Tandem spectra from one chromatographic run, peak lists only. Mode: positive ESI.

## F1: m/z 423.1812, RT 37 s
423.1823 100
261.1316 8

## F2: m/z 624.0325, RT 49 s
624.0295 3
622.0287 100
558.0124 6
541.0051 3
540.0050 16
477.9840 8
475.9912 3
455.9820 4
415.9709 2
413.9741 3
393.9702 6
351.9645 2
331.9529 3
329.9561 2
289.9438 2

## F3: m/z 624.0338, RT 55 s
624.0351 3
622.0295 100
558.0188 6
541.0041 2
540.0045 19
477.9884 4
475.9920 5
457.9765 3
455.9858 3
415.9698 3
413.9743 2
393.9718 6
351.9586 3
331.9525 4
290.9226 3

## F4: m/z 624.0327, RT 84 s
624.0312 3
622.0292 100
558.0152 6
541.0103 2
540.0042 19
477.9904 6
475.9893 5
455.9873 4
415.9717 3
413.9765 3
393.9702 6
351.9569 2
331.9525 2

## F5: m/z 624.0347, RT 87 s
624.0329 3
622.0292 100
558.0098 4
541.0092 4
540.0048 14
477.9864 6
475.9909 3
455.9895 3
415.9722 3
413.9788 4
393.9671 2
331.9488 3

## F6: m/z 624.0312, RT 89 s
624.0339 3
622.0288 100
558.0154 6
541.0073 3
540.0029 15
477.9876 8
475.9944 4
457.9785 2
455.9856 3
415.9720 4
413.9745 3
393.9716 4
351.9558 2
331.9545 2
289.9387 2

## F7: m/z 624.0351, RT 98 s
624.0336 4
622.0285 100
558.0154 7
541.0062 3
540.0051 13
477.9861 5
475.9948 4
455.9856 3
415.9705 2
413.9762 5
393.9674 6
351.9570 3
331.9523 3
289.9402 2
267.9407 2

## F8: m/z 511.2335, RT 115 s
511.2338 100
349.1790 4
163.0383 7

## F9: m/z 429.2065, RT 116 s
429.2078 100
427.1917 27
163.0377 13

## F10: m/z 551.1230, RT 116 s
429.0664 9
411.0534 11
405.0653 7
393.0493 9
387.0522 6
377.0847 5
237.0000 9
164.0406 13
163.0374 100
145.0282 8
135.0439 14

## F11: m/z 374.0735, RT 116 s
255.0173 8
237.0021 6
231.0143 9
218.9942 8
215.0508 14
213.0009 9
210.1538 5
192.1469 5
166.9970 6
164.0401 22
163.0375 100
145.0280 8
135.0436 5
117.0349 5

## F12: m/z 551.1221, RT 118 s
429.0701 7
411.0588 21
405.0715 8
394.0511 5
393.0465 8
387.0640 6
377.0763 13
375.0373 4
323.0392 4
255.0123 4
249.0232 6
185.0098 4
164.0400 10
163.0374 100
145.0257 8
135.0428 7

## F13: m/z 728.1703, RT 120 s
585.1098 6
567.1037 4
539.1180 2
429.0668 4
411.0580 5
393.0504 4
387.0624 2
378.0835 14
377.0823 100
374.0718 3
371.1612 2
360.0735 3
359.0705 4
231.0109 2
215.0513 5
197.0390 3
185.0189 2
165.0436 2
164.0416 6
163.0378 53
145.0265 4
135.0457 2

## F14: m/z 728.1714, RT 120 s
586.1121 2
585.1123 4
429.0699 4
411.0533 6
393.0480 4
378.0839 11
377.0824 100
374.0731 4
359.0698 5
331.0746 2
215.0503 8
185.0180 4
164.0418 7
163.0371 54
145.0272 3
135.0440 2

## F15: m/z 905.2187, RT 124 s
748.1479 4
747.1412 13
587.1097 3
585.1106 15
567.1042 5
551.6078 3
549.0883 4
429.0676 12
412.0638 5
411.0550 14
405.0682 4
393.0453 8
387.0580 4
374.0730 8
361.0442 3
341.0520 3
255.0195 3
231.0177 5
165.0400 5
164.0412 14
163.0378 100
145.0275 8

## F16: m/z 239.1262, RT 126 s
231.0161 23
214.0104 4
213.0048 23
169.0171 6
166.9995 13
164.0401 9
163.0376 100
152.9836 15
147.1188 6
145.0269 13
143.0001 8
135.0426 26
124.9907 17
117.0326 9

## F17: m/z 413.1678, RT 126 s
413.1692 29
411.1954 6
396.1414 7
365.1371 6
251.1389 6
169.0946 54
164.0414 5
163.0362 22
161.0617 8
153.0739 10
152.0691 100
111.0243 9
110.0234 45

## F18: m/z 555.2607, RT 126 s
555.2605 100
393.2016 3
163.0375 22
147.0456 3

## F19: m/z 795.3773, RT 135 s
412.1981 7
411.1966 33
410.1835 18
409.1819 100
409.1099 4
247.0560 2
227.1626 2
209.1492 2
207.1342 4
163.0364 2

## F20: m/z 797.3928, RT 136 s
413.2036 3
412.2007 23
411.1975 96
410.1848 21
409.1821 100
409.1092 6
209.1514 4
203.0535 2

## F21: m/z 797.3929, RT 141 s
413.1910 3
412.1997 10
411.1959 67
410.1838 20
409.1820 100
409.1081 14
247.0537 9

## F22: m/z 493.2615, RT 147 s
493.2590 95
369.1147 7
351.1042 10
313.1237 7
312.1208 20
208.0665 18
207.0633 100
179.0583 5
178.0560 7
177.0536 68
175.0363 28
147.0426 21
145.0261 7
125.0456 6
124.0383 20
119.0480 10

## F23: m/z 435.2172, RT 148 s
435.2176 100
433.2061 6
177.0529 5
164.0407 5
136.0730 5

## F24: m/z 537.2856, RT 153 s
537.2862 100
535.2279 6
343.1159 6
207.0635 17
175.0372 6
152.0705 6
147.0408 4

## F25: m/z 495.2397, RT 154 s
495.2397 100
493.2569 6
438.2330 4
437.2332 13
268.0802 3
177.0528 3

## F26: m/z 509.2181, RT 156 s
509.2204 100
507.2371 3
452.2204 4
451.2120 24
348.1247 4
347.1221 33
330.1068 3
329.1085 11
311.0969 4

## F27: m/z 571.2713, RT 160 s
571.2725 100
569.2555 4
425.1815 4
409.2151 6
394.2241 14
393.2221 32
392.2109 15
391.2074 77
375.2063 5
373.1936 5
203.0526 15
201.0370 8
168.0642 5
167.0684 4
163.0393 4

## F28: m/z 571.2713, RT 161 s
571.2708 100
569.3168 10
457.2361 7
409.2180 5
407.1654 4
394.2234 7
393.2198 22
392.2072 15
391.2076 62
373.1939 5
277.1761 5
203.0500 10
201.0290 6
163.0373 5

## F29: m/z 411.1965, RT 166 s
411.1976 100
409.1805 8
251.1609 11
233.1495 7
215.1377 4
129.1029 4

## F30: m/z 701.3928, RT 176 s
701.3934 100
343.1300 2
319.2224 2
301.2149 3
301.1205 2
223.0980 3
208.0651 3
204.0654 3

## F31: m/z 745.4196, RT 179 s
745.4196 100
743.3968 5
742.3952 6
476.3379 5
287.0473 7
177.0533 5
124.1123 13

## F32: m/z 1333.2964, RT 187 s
668.1511 5
667.1488 15
535.1056 6
289.0575 3
288.0559 16
287.0531 100

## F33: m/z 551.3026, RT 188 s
551.3015 100
540.2556 4
539.2524 16
425.6851 4
419.2067 6
416.6851 4
416.1878 7
395.2086 8
377.1987 7
375.2124 6
373.1994 5
359.1824 4
355.1814 4
352.1649 7
343.6583 7
343.1577 8
289.0473 4
287.0528 6
270.1268 12
265.1123 5
189.0994 3
163.0367 4

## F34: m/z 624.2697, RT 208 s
624.2691 18
622.0293 74
581.2772 3
580.2788 11
579.2758 30
558.0128 3
541.0068 3
540.0059 11
538.2673 6
537.2642 14
477.9884 5
413.9736 3
376.2167 6
375.2129 28
361.2197 3
360.2197 14
359.2169 53
358.2042 21
357.2017 100
289.0514 15
287.0343 5
245.0611 3

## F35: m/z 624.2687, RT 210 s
624.2703 12
622.0273 100
621.2526 5
580.2773 6
579.2742 10
558.0135 5
541.0062 4
540.0034 18
537.2667 5
477.9880 8
475.9945 6
455.9854 4
415.9725 4
413.9754 4
393.9673 4
375.2127 14
360.2207 4
359.2159 24
358.2034 10
357.2001 48
355.1849 6
289.0501 12

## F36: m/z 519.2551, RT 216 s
519.2552 100
357.1993 2
343.2141 2
342.2073 13
341.2059 52
340.1930 8
339.1881 34
323.2546 2
305.2455 2
204.0682 3
203.0639 24
201.0328 5
147.1173 1
121.1031 1

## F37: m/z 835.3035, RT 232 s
642.2316 11
641.2218 25
605.2101 8
597.2284 12
409.1897 8
401.0954 19
391.1762 12
384.0873 25
383.0862 100
366.0805 7
365.0734 45
355.0905 13
339.0941 31
338.0852 8
337.0760 17
311.1011 9
285.1221 12
257.1265 7
204.0302 6
160.0356 7
147.1154 7
133.1021 7

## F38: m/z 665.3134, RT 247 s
665.3112 55
367.1124 4
366.1096 10
365.1024 50
364.0871 14
363.0873 100
325.2138 7
287.0513 13

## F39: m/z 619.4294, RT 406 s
558.0150 30
540.0029 100
477.9879 29
475.9954 31
455.9898 31
415.9680 31
413.9742 60
393.9706 19
351.9603 25
331.9489 28

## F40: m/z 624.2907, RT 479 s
624.2900 7
622.0295 100
607.2806 6
606.2793 7
605.2743 14
575.2499 3
574.2489 5
573.2465 6
564.2565 3
558.0159 11
546.2532 6
545.2559 18
540.0071 16
493.9987 3
477.9878 6
475.9967 4
455.9821 5
415.9700 3
413.9767 5
393.9687 6
351.9617 6
336.9465 4

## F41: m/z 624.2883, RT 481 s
624.2908 7
622.0300 100
606.2807 5
605.2744 10
574.2546 3
573.2480 12
558.0114 7
546.2560 13
545.2545 19
540.0045 15
477.9919 7
475.9904 5
457.9814 3
455.9896 5
415.9728 5
413.9773 5
393.9703 4
371.9698 3
351.9620 4
290.9321 3
289.9384 3
248.9119 4

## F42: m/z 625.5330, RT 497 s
624.0311 8
623.0307 54
622.1293 4
622.0294 100
558.0139 7
542.0095 6
541.0034 6
540.0078 13
478.9891 4
475.9925 6
455.9904 7
413.9754 6
393.9636 5
295.2401 5
227.1803 5
189.1612 4
175.1482 5
173.1337 8
147.1161 6
135.1152 8
133.1001 5
105.0703 4

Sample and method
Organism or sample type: Capsicum annuum
Instrument: maXis
This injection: method: maXis QTOF, C18, positive mode; material: leaf
Dataset: 3D Nightshade MaXis
Tags: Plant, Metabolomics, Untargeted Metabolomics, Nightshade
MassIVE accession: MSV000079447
